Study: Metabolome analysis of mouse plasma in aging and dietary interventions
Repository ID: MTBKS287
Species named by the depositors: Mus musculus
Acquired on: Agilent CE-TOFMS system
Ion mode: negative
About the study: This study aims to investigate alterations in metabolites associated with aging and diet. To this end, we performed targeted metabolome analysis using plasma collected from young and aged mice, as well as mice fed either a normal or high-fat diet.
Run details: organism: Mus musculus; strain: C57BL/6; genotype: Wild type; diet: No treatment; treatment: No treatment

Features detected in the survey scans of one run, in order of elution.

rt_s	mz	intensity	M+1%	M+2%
980	92.190	5.3e3	-	-
980	121.508	1.7e3	-	-
982	120.817	2.7e3	-	-
982	118.185	2.0e3	-	-
982	120.446	4.2e3	-	-
983	120.172	7.2e3	-	-
983	92.223	4.1e3	-	-
984	124.035	1.9e3	30	-
984	65.999	1.5e3	-	-
984	61.938	1.3e3	-	-
984	60.184	6.8e3	-	-
984	92.279	4.0e3	-	-
984	58.633	3.6e3	-	-
985	92.195	4.8e3	-	-
985	58.971	4.2e3	-	-
985	92.441	2.3e3	-	-
985	118.336	1.9e3	-	-
986	61.299	2.1e3	-	-
986	61.390	1.8e3	-	-
986	61.755	1.4e3	-	-
986	60.166	7.0e3	-	-
986	60.590	3.5e3	-	-
986	118.248	1.9e3	-	-
988	92.570	1.8e3	-	-
989	60.238	5.7e3	-	-
989	60.772	3.0e3	-	-
989	118.767	1.6e3	-	-
990	92.335	3.5e3	-	-
990	58.941	4.3e3	-	-
990	61.467	1.7e3	-	-
991	58.882	4.1e3	-	-
991	118.805	1.7e3	-	-
991	682.026	1.5e3	-	-
992	92.380	2.9e3	-	-
992	120.830	2.8e3	-	-
992	61.563	1.7e3	-	-
992	120.415	4.3e3	-	-
992	60.826	2.8e3	-	-
992	124.030	2.0e3	-	-
993	60.527	3.8e3	-	-
993	118.539	1.8e3	-	-
993	61.536	1.8e3	-	-
994	58.936	4.4e3	-	-
994	120.497	3.7e3	-	-
994	106.025	1.9e3	-	-
994	118.932	1.7e3	-	-
994	62.089	1.3e3	-	-
995	121.887	1.3e3	-	-
996	58.967	4.4e3	-	-
996	92.559	1.9e3	-	-
996	123.990	1.5e3	-	-
996	121.816	1.4e3	-	-
996	59.954	7.6e3	-	-
996	60.166	6.7e3	-	-
997	92.441	2.4e3	-	-
997	121.226	2.2e3	-	-
998	58.735	4.1e3	-	-
998	58.900	4.0e3	-	-
998	106.021	1.7e3	-	-
999	119.961	6.5e3	-	-
999	120.382	4.4e3	-	-
999	194.988	2.4e3	-	-
999	118.381	2.0e3	-	-
999	65.998	1.3e3	-	-
1000	120.587	3.5e3	-	-
1000	122.975	2.8e3	-	-
1000	61.856	1.4e3	-	-
1000	195.052	3.4e3	-	-
1000	121.445	1.9e3	-	-
1001	60.663	3.2e3	-	-
1001	389.104	2.2e3	-	-
1001	150.048	1.6e3	-	-
1002	119.815	8.3e3	-	-
1002	124.035	1.8e3	-	-
1002	121.470	1.7e3	-	-
1002	61.413	1.8e3	-	-
1002	94.991	1.6e3	-	-
1002	121.637	1.5e3	-	-
1003	60.301	5.4e3	-	-
1003	58.869	4.2e3	-	-
1003	60.835	2.7e3	-	-
1003	122.980	2.6e3	-	-
1004	60.890	2.5e3	-	-
1004	151.030	2.4e3	-	-
1004	256.049	1.9e3	-	-
1004	60.944	2.5e3	-	-
1004	60.962	2.4e3	-	-
1004	196.046	2.4e3	-	-
1004	77.023	1.9e3	-	-
1005	118.868	1.5e3	-	-
1006	58.941	4.6e3	-	-
1006	106.021	1.8e3	-	-
1006	94.995	1.7e3	-	-
1006	61.499	1.6e3	-	-
1006	60.373	5.0e3	-	-
1006	61.728	1.5e3	-	-
1008	92.268	3.6e3	-	-
1008	60.636	3.5e3	-	-
1008	92.413	2.6e3	-	-
1008	89.027	1.6e3	-	-
1008	61.199	2.3e3	-	-
1008	61.915	1.3e3	-	-
1009	61.144	2.4e3	-	-
1010	122.041	2.8e3	-	-
1010	120.779	2.7e3	-	-
1010	118.933	1.8e3	-	-
1011	60.184	6.5e3	-	-
1011	60.206	6.2e3	-	-
1011	58.847	4.2e3	-	-
1011	94.992	1.7e3	-	-
1011	682.027	1.4e3	-	-
1012	89.024	1.8e3	-	-
1012	106.021	1.6e3	-	-
1012	58.895	4.0e3	-	-
1012	61.696	1.6e3	-	-
1012	121.675	1.5e3	-	-
1013	120.510	3.7e3	-	-
1013	60.831	2.8e3	-	-
1014	58.976	4.0e3	-	-
1014	106.025	1.7e3	-	-
1014	118.907	1.5e3	-	-
1014	121.912	1.3e3	-	-
1014	58.713	4.2e3	-	-
1014	118.463	1.7e3	-	-
1015	152.063	1.8e3	-	-
1015	121.496	1.6e3	-	-
1016	118.539	1.8e3	-	-
1016	61.445	1.8e3	-	-
1016	121.752	1.4e3	-	-
1016	150.043	1.4e3	-	-
1016	247.064	1.3e3	-	-
1017	60.188	6.5e3	-	-
1017	121.778	1.4e3	-	-
1018	120.766	3.0e3	-	-
1018	231.209	2.2e3	-	-
1018	92.189	5.6e3	-	-
1018	122.042	2.5e3	-	-
1018	62.027	2.3e3	-	-
1018	92.514	2.0e3	-	-
1019	61.376	1.9e3	-	-
1019	118.545	1.8e3	-	-
1020	60.437	4.2e3	-	-
1020	120.510	3.7e3	-	-
1020	121.489	1.7e3	-	-
1020	92.665	1.4e3	-	-
1020	60.166	6.8e3	-	-
1020	61.801	1.4e3	-	-
1021	59.922	7.7e3	-	-
1021	60.310	5.2e3	-	-
1021	194.988	2.2e3	-	-
1021	89.027	2.0e3	-	-
1021	666.025	1.8e3	-	-
1021	118.003	1.7e3	-	-
1022	60.220	6.1e3	-	-
1023	120.408	4.4e3	-	-
1023	121.457	1.9e3	-	-
1023	118.933	1.7e3	-	-
1024	94.016	4.6e3	-	-
1024	120.945	2.4e3	-	-
1024	61.855	1.4e3	-	-
1024	58.527	2.5e3	-	-
1024	194.984	2.2e3	-	-
1024	682.020	1.6e3	-	-
1024	121.784	1.5e3	-	-
1025	72.995	1.4e3	-	-
1025	121.926	1.3e3	-	-
1026	120.657	3.3e3	-	-
1026	61.258	2.1e3	-	-
1026	144.995	2.1e3	-	-
1026	118.362	2.0e3	-	-
1027	120.286	5.4e3	-	-
1027	121.400	2.0e3	-	-
1028	123.993	2.0e3	-	-
1028	124.035	2.0e3	-	-
1028	106.025	1.8e3	-	-
1030	121.142	2.7e3	-	-
1030	60.876	2.7e3	-	-
1030	118.590	1.7e3	-	-
1030	118.793	1.5e3	-	-
1030	89.027	1.5e3	-	-
1031	61.139	2.5e3	-	-
1032	64.989	1.4e3	-	-
1032	58.758	4.0e3	-	-
1032	60.717	3.2e3	-	-
1032	121.740	1.5e3	-	-
1033	123.989	1.9e3	-	-
1033	61.737	1.4e3	-	-
1033	58.446	1.3e3	-	-
1034	60.206	6.2e3	-	-
1034	61.477	1.8e3	-	-
1034	61.920	1.3e3	-	-
1035	58.686	3.9e3	-	-
1035	106.025	1.9e3	-	-
1036	59.958	7.2e3	-	-
1036	120.172	7.2e3	-	-
1036	61.094	3.1e3	-	-
1036	118.065	1.9e3	-	-
1036	118.615	1.9e3	-	-
1036	118.451	1.8e3	-	-
1037	61.427	1.8e3	-	-
1038	120.600	3.4e3	-	-
1038	60.880	2.6e3	-	-
1038	61.682	1.5e3	-	-
1038	121.419	1.9e3	-	-
1039	118.387	1.9e3	-	-
1040	61.490	1.8e3	-	-
1040	58.918	3.8e3	-	-
1040	61.089	3.0e3	-	-
1040	61.335	2.0e3	-	-
1040	92.526	2.0e3	-	-
1040	64.989	1.4e3	-	-
1041	682.030	1.6e3	-	-
1042	119.841	7.7e3	-	-
1042	62.024	2.8e3	-	-
1043	65.999	1.5e3	-	-
1043	121.881	1.4e3	-	-
1043	121.830	1.4e3	-	-
1044	61.619	1.6e3	-	-
1044	62.048	1.6e3	-	-
1044	60.355	4.9e3	-	-
1044	61.673	1.6e3	-	-
1044	92.694	1.4e3	-	-
1045	58.971	4.5e3	-	-
1046	58.731	4.1e3	-	-
1046	60.184	6.6e3	-	-
1046	118.235	2.0e3	-	-
1046	77.023	1.5e3	-	-
1047	59.958	7.3e3	-	-
1047	60.166	7.0e3	-	-
1047	60.930	2.6e3	-	-
1048	60.143	7.1e3	-	-
1048	58.811	4.3e3	-	-
1048	121.669	1.4e3	-	-
1049	92.224	4.5e3	-	-
1049	294.981	1.7e3	-	-
1050	89.027	1.8e3	-	-
1050	60.663	3.3e3	-	-
1050	118.084	2.0e3	-	-
1050	62.066	1.4e3	-	-
1052	92.268	4.0e3	-	-
1052	92.492	2.0e3	-	-
1052	106.021	1.6e3	-	-
1052	120.414	4.2e3	-	-
1052	120.625	3.3e3	-	-
1053	194.988	2.1e3	-	-
1053	62.112	1.4e3	-	-
1054	59.949	7.5e3	-	-
1054	92.313	3.5e3	-	-
1054	120.676	3.0e3	-	-
1054	61.481	1.8e3	-	-
1054	61.892	1.4e3	-	-
1055	121.175	2.4e3	-	-
1055	106.025	2.0e3	-	-
1056	92.688	1.4e3	-	-
1056	61.847	1.4e3	-	-
1056	58.607	3.6e3	-	-
1056	121.867	1.4e3	-	-
1057	120.727	2.9e3	-	-
1057	77.023	1.6e3	-	-
1058	118.147	2.1e3	-	-
1058	89.027	1.7e3	-	-
1058	150.043	1.4e3	-	-
1059	58.624	3.8e3	-	-
1059	60.772	2.9e3	-	-
1059	118.685	1.7e3	-	-
1060	58.766	4.2e3	-	-
1060	66.002	1.3e3	-	-
1060	60.581	3.6e3	-	-
1060	73.030	1.4e3	-	-
1061	118.970	1.8e3	-	-
1061	61.883	1.4e3	-	-
1062	118.590	1.8e3	-	-
1062	61.915	1.3e3	-	-
1062	120.210	6.2e3	-	-
1062	94.992	1.6e3	-	-
1064	121.560	1.5e3	-	-
1064	121.707	1.5e3	-	-
1064	120.817	2.7e3	-	-
1065	194.984	2.1e3	-	-
1066	120.766	2.8e3	-	-
1066	120.408	4.4e3	-	-
1066	60.890	2.6e3	-	-
1066	92.637	1.6e3	-	-
1066	283.262	1.4e3	-	-
1067	92.694	1.4e3	-	-
1068	58.793	4.1e3	-	-
1068	92.515	1.9e3	-	-
1068	60.872	2.6e3	-	-
1068	61.244	2.1e3	-	-
1068	157.125	2.0e3	-	-
1069	58.691	3.9e3	-	-
1070	120.172	7.3e3	-	-
1070	77.024	1.9e3	-	-
1070	60.527	3.7e3	-	-
1070	118.729	1.6e3	-	-
1070	150.048	1.5e3	-	-
1070	65.997	1.4e3	-	-
1071	58.820	4.0e3	-	-
1072	120.370	4.5e3	-	-
1072	60.926	2.5e3	-	-
1072	61.239	2.2e3	-	-
1072	61.700	1.6e3	-	-
1073	118.565	1.7e3	-	-
1073	121.829	1.4e3	-	-
1074	120.548	3.6e3	-	-
1074	61.271	2.2e3	-	-
1074	77.023	2.1e3	-	-
1074	121.329	2.0e3	-	-
1075	60.482	4.2e3	-	-
1076	62.027	2.3e3	-	-
1076	118.678	1.8e3	-	-
1076	59.918	8.1e3	-	-
1076	118.818	1.6e3	-	-
1076	122.099	1.3e3	-	-
1078	58.762	4.1e3	-	-
1078	61.094	3.1e3	-	-
1078	106.021	1.7e3	-	-
1078	94.992	1.6e3	-	-
1078	61.892	1.4e3	-	-
1078	134.043	2.9e3	-	-
1078	61.185	2.5e3	-	-
1078	124.035	2.3e3	-	-
1078	118.463	1.9e3	-	-
1079	61.363	1.9e3	-	-
1080	120.172	7.1e3	-	-
1080	194.984	2.2e3	-	-
1080	121.470	1.8e3	-	-
1080	61.509	1.7e3	-	-
1080	94.016	4.8e3	-	-
1080	294.981	1.6e3	-	-
1081	118.488	1.9e3	-	-
1081	696.025	1.3e3	-	-
1082	61.645	1.5e3	-	-
1082	60.772	3.1e3	-	-
1082	61.390	2.0e3	-	-
1082	121.778	1.4e3	-	-
1084	60.604	3.5e3	-	-
1085	59.886	8.5e3	-	-
1086	120.702	3.1e3	-	-
1086	89.027	1.7e3	-	-
1086	118.882	1.5e3	-	-
1086	121.431	1.9e3	-	-
1086	66.001	1.4e3	-	-
1087	60.184	6.7e3	-	-
1087	118.609	1.8e3	-	-
1087	92.688	1.5e3	-	-
1088	59.913	7.9e3	-	-
1088	120.172	7.1e3	-	-
1088	58.941	4.6e3	-	-
1088	75.980	2.7e3	-	-
1088	61.180	2.4e3	-	-
1088	118.204	1.9e3	-	-
1089	92.190	4.8e3	-	-
1089	64.990	1.3e3	-	-
1090	118.412	1.9e3	-	-
1090	60.554	3.7e3	-	-
1092	58.900	4.1e3	-	-
1092	60.166	6.8e3	-	-
1092	58.718	4.2e3	-	-
1092	121.143	2.6e3	-	-
1093	58.651	3.9e3	-	-
1093	118.659	1.7e3	-	-
1093	72.994	1.5e3	-	-
1094	61.280	2.1e3	-	-
1094	121.419	1.9e3	-	-
1095	120.280	5.2e3	-	-
1095	60.817	2.8e3	-	-
1095	194.988	2.3e3	-	-
1095	61.353	2.0e3	-	-
1096	60.640	3.5e3	-	-
1096	62.031	2.6e3	-	-
1096	96.973	1.7e3	-	-
1096	120.932	2.4e3	-	-
1097	106.021	2.0e3	-	-
1097	118.463	1.9e3	-	-
1097	61.454	1.8e3	-	-
1098	60.931	2.4e3	-	-
1098	61.545	1.8e3	-	-
1098	58.584	3.4e3	-	-
1098	61.226	2.2e3	-	-
1099	60.166	6.8e3	-	-
1099	92.195	4.8e3	-	-
1099	58.873	4.1e3	-	-
1100	118.565	1.8e3	-	-
1100	118.983	1.6e3	-	-
1100	118.736	1.6e3	-	-
1100	60.636	3.4e3	-	-
1101	58.798	4.4e3	-	-
1102	61.171	2.4e3	-	-
1103	119.974	6.5e3	-	-
1103	120.312	4.8e3	-	-
1103	61.381	1.8e3	-	-
1103	89.027	1.5e3	-	-
1103	94.995	1.5e3	-	-
1104	61.344	2.1e3	-	-
1104	61.618	1.7e3	-	-
1104	194.983	2.3e3	-	-
1104	124.035	2.1e3	-	-
1104	61.901	1.3e3	-	-
1105	60.319	5.3e3	-	-
